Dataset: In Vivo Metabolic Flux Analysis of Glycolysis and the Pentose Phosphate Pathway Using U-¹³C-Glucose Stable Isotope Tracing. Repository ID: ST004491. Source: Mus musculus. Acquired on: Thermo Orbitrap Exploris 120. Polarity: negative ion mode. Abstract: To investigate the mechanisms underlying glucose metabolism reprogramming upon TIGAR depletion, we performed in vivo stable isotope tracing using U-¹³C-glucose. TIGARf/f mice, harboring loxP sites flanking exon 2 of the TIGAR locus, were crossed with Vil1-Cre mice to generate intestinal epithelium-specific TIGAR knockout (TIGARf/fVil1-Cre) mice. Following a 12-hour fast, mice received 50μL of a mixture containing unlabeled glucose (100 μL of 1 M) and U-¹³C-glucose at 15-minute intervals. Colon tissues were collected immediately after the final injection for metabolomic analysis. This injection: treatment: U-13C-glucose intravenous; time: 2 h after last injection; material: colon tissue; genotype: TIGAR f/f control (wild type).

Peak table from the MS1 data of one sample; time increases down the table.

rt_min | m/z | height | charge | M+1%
0.41 | 822.4378 | 8.2e5 | - | -
0.41 | 165.0408 | 7.4e5 | - | -
0.41 | 256.2318 | 5.6e5 | - | -
0.41 | 275.2017 | 5.0e5 | - | -
0.41 | 343.2278 | 1.6e6 | - | -
0.41 | 790.5605 | 1.5e6 | 1 | 61
0.41 | 347.2591 | 1.5e6 | - | -
0.41 | 307.1916 | 1.5e6 | - | -
0.41 | 818.5913 | 1.4e6 | - | -
0.41 | 410.2370 | 1.3e6 | - | -
0.41 | 388.2527 | 1.2e6 | - | -
0.41 | 433.2723 | 1.1e6 | - | -
0.41 | 325.2748 | 7.6e5 | - | -
0.41 | 299.0264 | 7.0e5 | - | -
0.41 | 323.2592 | 6.2e5 | - | -
0.41 | 720.4976 | 4.4e5 | - | -
0.41 | 845.6085 | 4.1e5 | - | -
0.42 | 251.2017 | 2.5e6 | 1 | 21
0.42 | 723.5164 | 1.3e6 | - | -
0.42 | 788.5445 | 9.4e5 | 1 | 45
0.42 | 451.2830 | 9.0e5 | - | -
0.42 | 345.2435 | 8.6e5 | - | -
0.42 | 363.2518 | 8.5e5 | - | -
0.42 | 283.1103 | 7.9e5 | - | -
0.42 | 762.5080 | 7.4e5 | - | -
0.42 | 437.2672 | 6.9e5 | - | -
0.42 | 401.2099 | 4.8e5 | - | -
0.42 | 258.2431 | 3.8e5 | - | -
0.42 | 559.4727 | 3.7e5 | - | -
0.42 | 354.2471 | 3.0e5 | - | -
0.42 | 249.1860 | 1.7e6 | - | -
0.42 | 507.1819 | 1.1e6 | - | -
0.42 | 208.0265 | 8.6e5 | - | -
0.42 | 386.2372 | 7.9e5 | - | -
0.42 | 535.2133 | 5.4e5 | - | -
0.42 | 283.2278 | 4.1e5 | - | -
0.43 | 299.2592 | 2.1e6 | - | -
0.43 | 362.2370 | 1.5e6 | - | -
0.43 | 437.3037 | 1.1e6 | - | -
0.43 | 144.0455 | 1.1e6 | - | -
0.43 | 410.2757 | 9.5e5 | - | -
0.43 | 239.2017 | 8.1e5 | - | -
0.43 | 738.5076 | 7.5e5 | - | -
0.43 | 557.4570 | 6.5e5 | - | -
0.43 | 379.2256 | 6.2e5 | - | -
0.43 | 537.2291 | 4.2e5 | - | -
0.43 | 321.2343 | 3.7e5 | - | -
0.43 | 740.5230 | 3.4e5 | - | -
0.43 | 307.2278 | 7.0e5 | - | -
0.43 | 195.1391 | 6.7e5 | - | -
0.43 | 135.0452 | 6.0e5 | - | -
0.43 | 239.1289 | 5.9e5 | - | -
0.43 | 223.1704 | 2.4e6 | 1 | 14
0.43 | 168.9894 | 2.3e6 | - | -
0.43 | 213.1860 | 1.2e6 | - | -
0.43 | 361.2362 | 6.4e5 | - | -
0.43 | 317.2123 | 5.9e5 | - | -
0.43 | 285.2436 | 5.2e5 | - | -
0.43 | 510.2001 | 3.8e5 | - | -
0.43 | 458.2083 | 2.9e5 | - | -
0.43 | 708.4459 | 2.6e5 | - | -
0.44 | 320.2312 | 2.2e6 | - | -
0.44 | 423.2517 | 8.5e5 | - | -
0.44 | 377.0699 | 8.0e5 | - | -
0.44 | 277.1809 | 4.1e5 | - | -
0.44 | 353.2098 | 3.8e5 | - | -
0.44 | 792.5726 | 2.8e5 | - | -
0.44 | 121.0295 | 1.5e6 | - | -
0.44 | 293.2122 | 1.2e6 | - | -
0.44 | 453.3010 | 9.5e5 | 1 | 38
0.44 | 632.3567 | 5.0e5 | - | -
0.44 | 255.1967 | 3.6e5 | - | -
0.44 | 813.5476 | 3.6e5 | - | -
0.44 | 223.1340 | 3.1e5 | - | -
0.44 | 508.3045 | 3.0e5 | - | -
0.44 | 205.1598 | 2.7e5 | - | -
0.45 | 761.5815 | 9.7e5 | 1 | 54
0.45 | 138.0197 | 6.6e5 | - | -
0.45 | 311.2955 | 2.6e5 | - | -
0.46 | 249.1531 | 1.5e6 | 1 | 16
0.46 | 269.1313 | 1.3e6 | 1 | 19
0.46 | 630.3412 | 8.5e5 | 1 | 38
0.46 | 523.1769 | 3.6e5 | - | -
0.46 | 759.5657 | 3.5e5 | - | -
0.46 | 281.2124 | 1.4e6 | 1 | 21
0.46 | 185.1547 | 1.2e6 | - | -
0.46 | 509.1976 | 1.0e6 | - | -
0.46 | 197.1547 | 6.5e5 | - | -
0.46 | 277.1444 | 4.8e5 | - | -
0.47 | 556.3047 | 5.4e5 | - | -
0.47 | 84.9906 | 3.2e5 | - | -
0.47 | 174.0560 | 2.7e5 | - | -
0.47 | 229.1809 | 2.6e5 | - | -
0.47 | 261.1860 | 2.5e5 | - | -
0.47 | 265.0752 | 2.5e5 | - | -
0.47 | 267.1966 | 7.4e5 | 1 | 17
0.47 | 275.1437 | 5.5e5 | - | -
0.47 | 249.1496 | 3.8e5 | - | -
0.47 | 183.0047 | 3.4e5 | - | -
0.47 | 554.2893 | 3.0e5 | - | -
